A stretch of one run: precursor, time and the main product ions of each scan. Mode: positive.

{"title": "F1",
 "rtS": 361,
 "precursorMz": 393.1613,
 "peaks": [[145.014, 50], [181.053, 43], [225.155, 50], [258.143, 49], [261.038, 55], [270.187, 38], [277.111, 56], [287.190, 75], [328.668, 47], [331.217, 100], [362.179, 38], [363.068, 39], [372.182, 47], [390.030, 50]]}

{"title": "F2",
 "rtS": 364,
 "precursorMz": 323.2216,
 "peaks": [[182.904, 7], [198.910, 7], [233.072, 7], [269.917, 7], [277.097, 6], [278.094, 5], [280.914, 5], [311.080, 4], [318.922, 6], [321.237, 10], [321.257, 9], [321.289, 6], [323.217, 100]]}

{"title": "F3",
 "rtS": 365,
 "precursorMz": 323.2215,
 "peaks": [[177.043, 11], [197.134, 9], [206.919, 12], [244.900, 13], [251.086, 13], [277.091, 19], [278.104, 7], [281.142, 8], [283.157, 12], [297.102, 8], [303.188, 7], [305.906, 8], [321.238, 12], [323.220, 100]]}

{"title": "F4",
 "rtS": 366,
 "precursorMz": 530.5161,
 "peaks": [[165.099, 66], [174.081, 56], [227.198, 95], [282.858, 55], [284.187, 63], [304.233, 50], [470.815, 57], [498.485, 100], [498.990, 70], [500.203, 51], [501.004, 53], [507.484, 65], [527.986, 55], [528.302, 60]]}

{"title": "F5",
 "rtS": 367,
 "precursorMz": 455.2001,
 "peaks": [[241.151, 10], [243.160, 11], [261.171, 27], [269.183, 10], [287.196, 9], [305.201, 9], [331.222, 18], [375.241, 43], [377.878, 10], [393.265, 9], [437.197, 92], [438.189, 14], [439.178, 22], [455.198, 100]]}

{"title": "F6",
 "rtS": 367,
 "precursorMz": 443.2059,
 "peaks": [[223.979, 7], [263.870, 7], [291.019, 10], [324.326, 16], [325.336, 7], [383.152, 7], [401.163, 9], [419.177, 31], [420.180, 9], [423.182, 11], [437.184, 25], [438.191, 14], [441.174, 7], [443.208, 100]]}

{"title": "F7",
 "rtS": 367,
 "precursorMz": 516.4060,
 "peaks": [[205.141, 6], [227.185, 6], [350.830, 8], [365.153, 9], [369.735, 7], [404.493, 6], [457.398, 7], [474.470, 7], [484.972, 6], [498.517, 7], [507.500, 8], [508.008, 9], [511.806, 6], [516.407, 100]]}

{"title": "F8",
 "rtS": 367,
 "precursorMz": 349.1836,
 "peaks": [[206.034, 9], [254.888, 10], [254.948, 10], [260.912, 13], [261.912, 9], [294.867, 21], [295.365, 13], [302.896, 18], [314.258, 9], [328.380, 10], [340.911, 10], [341.134, 12], [347.112, 11], [349.182, 100]]}

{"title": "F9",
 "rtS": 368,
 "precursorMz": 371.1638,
 "peaks": [[154.930, 13], [158.964, 13], [172.939, 13], [190.955, 20], [243.137, 13], [283.124, 14], [289.203, 12], [333.142, 14], [342.889, 19], [351.150, 12], [355.891, 12], [369.157, 26], [369.195, 13], [371.166, 100]]}

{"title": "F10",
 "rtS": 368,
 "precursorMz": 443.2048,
 "peaks": [[304.171, 11], [324.325, 35], [354.356, 10], [363.313, 33], [364.317, 13], [365.146, 20], [383.153, 16], [412.819, 11], [419.178, 100], [420.184, 13], [424.183, 11], [437.189, 42], [438.196, 13], [443.201, 81]]}

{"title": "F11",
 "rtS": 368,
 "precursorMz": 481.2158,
 "peaks": [[225.149, 8], [233.071, 10], [243.165, 8], [261.115, 7], [261.172, 9], [265.955, 6], [287.191, 8], [331.216, 10], [375.241, 14], [376.244, 6], [401.263, 8], [419.272, 15], [420.270, 9], [481.213, 100]]}

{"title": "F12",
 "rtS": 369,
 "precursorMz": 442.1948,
 "peaks": [[216.121, 17], [240.990, 20], [324.326, 80], [363.312, 100], [364.334, 17], [365.142, 34], [366.148, 27], [381.271, 19], [383.152, 16], [401.155, 20], [419.178, 98], [420.181, 35], [423.163, 18], [437.188, 81]]}

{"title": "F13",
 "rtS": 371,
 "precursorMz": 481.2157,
 "peaks": [[223.136, 9], [225.150, 7], [241.145, 5], [243.163, 8], [261.175, 6], [269.178, 6], [279.178, 5], [287.188, 5], [331.214, 14], [375.246, 12], [401.258, 14], [419.270, 15], [420.279, 6], [481.217, 100]]}

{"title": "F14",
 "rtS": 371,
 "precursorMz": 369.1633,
 "peaks": [[85.106, 13], [136.924, 28], [154.929, 29], [172.942, 29], [190.952, 74], [208.962, 26], [271.928, 12], [277.092, 11], [322.310, 50], [323.313, 16], [333.137, 11], [352.154, 20], [367.361, 26], [369.162, 100]]}

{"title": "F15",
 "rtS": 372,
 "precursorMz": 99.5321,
 "peaks": [[79.018, 65], [80.992, 10], [88.024, 98], [91.027, 16], [97.029, 100]]}

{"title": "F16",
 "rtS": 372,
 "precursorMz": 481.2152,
 "peaks": [[225.153, 6], [241.146, 5], [243.165, 9], [261.171, 8], [287.183, 6], [305.196, 5], [331.222, 8], [375.236, 6], [376.927, 4], [401.258, 8], [419.263, 10], [428.849, 4], [476.085, 4], [481.214, 100]]}

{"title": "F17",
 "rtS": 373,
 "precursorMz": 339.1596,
 "peaks": [[169.098, 30], [207.060, 27], [223.090, 27], [259.156, 33], [262.867, 22], [285.960, 25], [291.916, 20], [292.898, 38], [296.293, 38], [317.895, 23], [329.885, 23], [334.963, 32], [335.893, 29], [339.161, 100]]}

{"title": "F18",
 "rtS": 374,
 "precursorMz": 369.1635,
 "peaks": [[190.955, 66], [275.149, 26], [277.008, 19], [283.264, 54], [286.914, 26], [289.216, 19], [290.901, 22], [292.167, 20], [321.119, 91], [322.308, 32], [351.156, 22], [362.869, 26], [367.363, 25], [369.162, 100]]}

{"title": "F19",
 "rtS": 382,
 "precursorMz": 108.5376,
 "peaks": [[88.026, 100], [89.961, 48], [92.055, 19]]}

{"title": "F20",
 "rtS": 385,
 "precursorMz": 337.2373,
 "peaks": [[139.049, 47], [213.901, 52], [215.125, 43], [218.866, 52], [242.919, 54], [254.889, 61], [263.882, 60], [272.878, 45], [274.840, 40], [294.919, 47], [302.041, 51], [308.908, 100], [310.187, 48], [311.243, 22]]}

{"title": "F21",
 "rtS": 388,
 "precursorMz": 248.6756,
 "peaks": [[124.077, 41], [161.960, 48], [189.131, 47], [198.130, 62], [200.125, 39], [207.134, 41], [216.146, 100], [227.098, 34], [229.995, 28], [230.150, 45], [231.104, 49], [236.954, 35], [243.103, 29], [246.834, 33]]}

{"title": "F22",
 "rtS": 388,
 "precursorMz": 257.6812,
 "peaks": [[157.049, 86], [207.135, 57], [212.927, 58], [213.090, 37], [214.126, 47], [241.084, 68], [243.100, 62], [248.768, 49], [248.802, 31], [249.171, 100], [249.865, 54], [251.079, 64], [252.731, 89], [256.151, 77]]}

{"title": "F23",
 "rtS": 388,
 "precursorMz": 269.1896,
 "peaks": [[138.109, 22], [172.063, 17], [198.080, 23], [207.139, 76], [215.884, 33], [216.140, 19], [221.932, 19], [233.117, 19], [233.899, 27], [248.803, 26], [249.177, 100], [253.238, 24], [260.179, 30], [267.175, 32]]}

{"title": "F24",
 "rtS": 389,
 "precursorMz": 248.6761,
 "peaks": [[164.094, 60], [189.122, 10], [212.920, 82], [216.149, 92], [219.070, 60], [223.146, 100], [230.005, 40], [230.913, 81], [230.935, 85], [247.117, 56]]}

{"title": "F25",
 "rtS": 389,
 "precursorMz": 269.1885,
 "peaks": [[216.936, 100], [232.920, 89], [240.170, 87], [250.935, 89], [253.155, 88], [258.183, 81]]}

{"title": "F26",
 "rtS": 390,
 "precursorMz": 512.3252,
 "peaks": [[227.202, 35], [255.231, 13], [261.147, 10], [292.981, 11], [376.974, 10], [383.014, 11], [431.012, 10], [452.818, 9], [488.978, 10], [502.540, 10], [507.500, 28], [509.321, 19], [510.390, 10], [512.321, 100]]}

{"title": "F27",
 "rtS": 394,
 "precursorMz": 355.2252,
 "peaks": [[189.041, 4], [218.096, 3], [233.064, 6], [251.077, 10], [261.173, 4], [273.886, 3], [277.102, 6], [279.307, 5], [286.898, 4], [308.906, 4], [333.211, 7], [333.718, 4], [353.265, 3], [355.224, 100]]}

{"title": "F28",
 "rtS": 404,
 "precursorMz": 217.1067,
 "peaks": [[149.013, 16], [167.028, 6], [187.119, 10], [196.121, 7], [205.139, 7], [208.136, 1], [217.104, 100]]}

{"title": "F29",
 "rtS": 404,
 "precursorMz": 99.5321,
 "peaks": [[79.017, 25], [88.024, 100], [92.021, 25], [97.030, 67]]}

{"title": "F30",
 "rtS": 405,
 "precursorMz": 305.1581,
 "peaks": [[139.024, 4], [164.039, 3], [177.049, 5], [212.102, 4], [233.067, 2], [249.906, 3], [266.899, 4], [272.928, 5], [274.085, 3], [288.994, 3], [290.909, 3], [301.185, 2], [303.187, 19], [305.160, 100]]}

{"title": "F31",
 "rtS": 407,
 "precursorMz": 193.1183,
 "peaks": [[98.108, 15], [145.168, 4], [174.974, 100], [184.117, 21], [185.038, 13], [193.120, 16]]}

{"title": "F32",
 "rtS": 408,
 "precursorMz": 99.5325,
 "peaks": [[79.018, 100], [88.023, 87], [91.027, 32], [97.032, 82]]}

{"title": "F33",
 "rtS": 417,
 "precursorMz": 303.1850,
 "peaks": [[193.942, 4], [244.275, 1], [249.171, 2], [251.183, 2], [255.155, 2], [262.911, 3], [267.159, 9], [285.174, 26], [285.235, 2], [285.325, 2], [286.180, 2], [291.093, 4], [299.229, 5], [303.185, 100]]}

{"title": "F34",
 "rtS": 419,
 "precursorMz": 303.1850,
 "peaks": [[105.031, 13], [196.131, 13], [212.926, 13], [212.952, 8], [244.881, 11], [267.170, 23], [285.169, 9], [285.274, 9], [286.178, 22], [286.974, 8], [289.902, 13], [297.787, 10], [301.170, 9], [303.185, 100]]}

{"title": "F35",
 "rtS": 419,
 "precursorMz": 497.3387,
 "peaks": [[196.080, 35], [233.069, 31], [251.084, 36], [303.191, 31], [310.283, 37], [311.293, 79], [357.271, 34], [381.208, 36], [477.839, 37], [479.326, 75], [483.274, 33], [489.966, 46], [491.889, 31], [497.344, 100]]}

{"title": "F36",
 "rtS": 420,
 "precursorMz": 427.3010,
 "peaks": [[151.097, 17], [183.082, 11], [259.084, 8], [261.042, 8], [307.195, 11], [341.395, 8], [347.323, 31], [348.314, 11], [359.812, 8], [363.832, 8], [381.240, 9], [381.282, 9], [408.037, 8], [427.302, 100]]}

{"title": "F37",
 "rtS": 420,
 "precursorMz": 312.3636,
 "peaks": [[224.924, 10], [232.931, 4], [239.109, 6], [259.921, 9], [292.908, 6], [294.919, 7], [310.352, 7], [312.362, 100]]}

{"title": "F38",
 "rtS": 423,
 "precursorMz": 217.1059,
 "peaks": [[97.991, 10], [121.100, 8], [149.012, 10], [187.963, 4], [200.091, 10], [200.927, 6], [204.054, 17], [217.105, 100]]}

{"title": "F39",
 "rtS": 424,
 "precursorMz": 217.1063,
 "peaks": [[200.947, 33], [217.103, 100]]}

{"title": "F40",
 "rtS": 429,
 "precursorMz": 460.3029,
 "peaks": [[107.069, 20], [175.100, 20], [255.234, 100], [283.176, 20], [283.268, 53], [324.875, 19], [347.232, 18], [359.231, 17], [425.292, 19], [449.817, 19], [457.331, 39], [457.798, 30], [458.320, 43], [458.363, 18]]}

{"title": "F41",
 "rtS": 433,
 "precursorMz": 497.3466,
 "peaks": [[99.051, 29], [246.938, 19], [251.236, 22], [277.092, 20], [283.274, 19], [381.860, 22], [395.146, 20], [428.519, 21], [443.008, 18], [460.074, 20], [494.364, 69], [495.269, 27], [495.382, 26], [497.345, 100]]}

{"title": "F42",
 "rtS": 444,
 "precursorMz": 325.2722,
 "peaks": [[271.806, 1], [278.094, 3], [278.906, 7], [307.188, 5], [307.257, 6], [308.905, 15], [309.207, 3], [323.211, 5], [323.257, 17], [325.272, 100]]}

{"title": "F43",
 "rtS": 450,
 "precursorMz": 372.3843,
 "peaks": [[118.084, 8], [196.928, 5], [229.180, 7], [265.314, 9], [320.817, 5], [325.202, 8], [325.384, 5], [340.228, 9], [354.867, 3], [356.876, 7], [370.302, 5], [370.734, 3], [370.856, 5], [372.384, 100]]}

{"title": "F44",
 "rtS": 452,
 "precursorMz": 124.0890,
 "peaks": [[123.092, 12], [124.088, 100], [124.113, 3], [124.196, 3]]}

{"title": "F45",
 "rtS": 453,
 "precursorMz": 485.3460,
 "peaks": [[156.068, 30], [193.085, 37], [277.094, 46], [295.228, 35], [313.301, 35], [315.121, 51], [340.042, 30], [393.811, 33], [408.822, 47], [425.336, 56], [469.342, 31], [483.281, 69], [483.373, 28], [485.347, 100]]}

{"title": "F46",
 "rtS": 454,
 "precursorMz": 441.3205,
 "peaks": [[163.109, 6], [200.148, 5], [233.068, 4], [260.923, 4], [284.141, 5], [325.833, 5], [349.278, 3], [359.875, 4], [378.199, 3], [378.227, 6], [422.841, 3], [439.278, 7], [439.333, 4], [441.315, 100]]}

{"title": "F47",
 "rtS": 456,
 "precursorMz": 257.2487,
 "peaks": [[89.061, 87], [90.072, 78], [97.117, 68], [115.076, 49], [123.117, 58], [171.140, 53], [181.161, 63], [189.998, 54], [208.988, 81], [219.162, 67], [233.900, 100], [239.150, 36], [240.153, 54], [255.135, 91]]}

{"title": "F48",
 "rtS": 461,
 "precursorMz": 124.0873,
 "peaks": [[107.056, 9], [124.087, 100]]}

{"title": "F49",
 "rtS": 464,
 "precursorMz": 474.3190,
 "peaks": [[90.975, 5], [127.071, 4], [171.010, 7], [192.082, 3], [210.116, 4], [281.877, 4], [283.260, 4], [309.291, 5], [363.191, 3], [376.198, 4], [437.234, 5], [471.830, 5], [472.283, 4], [474.317, 100]]}

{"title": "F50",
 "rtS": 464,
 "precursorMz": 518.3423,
 "peaks": [[133.086, 100], [207.060, 40], [225.258, 48], [267.213, 68], [295.257, 48], [309.279, 46], [312.295, 45], [437.271, 44], [485.146, 48], [503.393, 47], [503.422, 40], [507.335, 43], [507.517, 44], [516.491, 42]]}

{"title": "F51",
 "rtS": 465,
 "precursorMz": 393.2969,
 "peaks": [[207.135, 5], [339.221, 4], [367.269, 7], [375.867, 5], [393.298, 100]]}

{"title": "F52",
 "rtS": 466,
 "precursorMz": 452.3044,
 "peaks": [[177.116, 9], [186.134, 10], [234.160, 9], [239.277, 10], [284.913, 9], [287.184, 7], [345.766, 12], [372.881, 8], [395.052, 7], [405.756, 9], [431.846, 8], [441.309, 7], [449.796, 8], [452.306, 100]]}

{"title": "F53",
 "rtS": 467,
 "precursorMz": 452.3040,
 "peaks": [[133.083, 27], [184.896, 10], [311.299, 13], [359.770, 3], [377.923, 8], [382.198, 5], [387.223, 14], [391.275, 12], [404.387, 17], [449.800, 25], [450.325, 12], [452.301, 100]]}

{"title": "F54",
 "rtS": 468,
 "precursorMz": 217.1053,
 "peaks": [[156.960, 8], [192.966, 11], [200.930, 12], [201.150, 12], [217.106, 100]]}

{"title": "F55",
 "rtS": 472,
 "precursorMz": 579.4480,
 "peaks": [[87.051, 7], [89.065, 6], [133.085, 8], [145.109, 6], [193.137, 6], [311.293, 100], [311.343, 7], [312.290, 7], [385.340, 5], [430.358, 6], [463.760, 6], [517.411, 5], [576.357, 5], [579.446, 21]]}

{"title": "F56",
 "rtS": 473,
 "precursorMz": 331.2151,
 "peaks": [[97.096, 89], [99.063, 100], [175.061, 45], [198.089, 61], [201.047, 51], [237.215, 35], [251.128, 53], [253.146, 53], [263.080, 65], [289.185, 71], [307.108, 54], [308.109, 45], [313.297, 67], [329.248, 60]]}

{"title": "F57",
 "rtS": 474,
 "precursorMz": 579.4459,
 "peaks": [[206.141, 22], [241.927, 17], [247.234, 16], [283.174, 17], [311.255, 21], [311.299, 100], [312.302, 45], [323.182, 22], [347.890, 21], [543.343, 16], [544.392, 20], [575.439, 16], [576.392, 19], [576.442, 30]]}

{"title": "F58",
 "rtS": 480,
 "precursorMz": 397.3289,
 "peaks": [[88.050, 12], [197.131, 10], [279.206, 5], [334.855, 6], [339.288, 9], [373.999, 7], [397.332, 100]]}

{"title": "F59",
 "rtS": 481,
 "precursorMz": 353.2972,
 "peaks": [[218.941, 12], [253.287, 20], [274.234, 11], [313.289, 23], [331.303, 46], [337.315, 22], [349.309, 19], [351.190, 21], [351.285, 25], [353.298, 100]]}

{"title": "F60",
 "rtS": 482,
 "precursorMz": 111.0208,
 "peaks": [[100.956, 100]]}

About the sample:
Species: Homo sapiens
MS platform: maXis
This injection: extract: ethanol-water 1:1; material: facial skin swab; method: C18 reverse phase, ESI positive, maXis; clinical group: healthy
Data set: Shiseido skin samples
Repository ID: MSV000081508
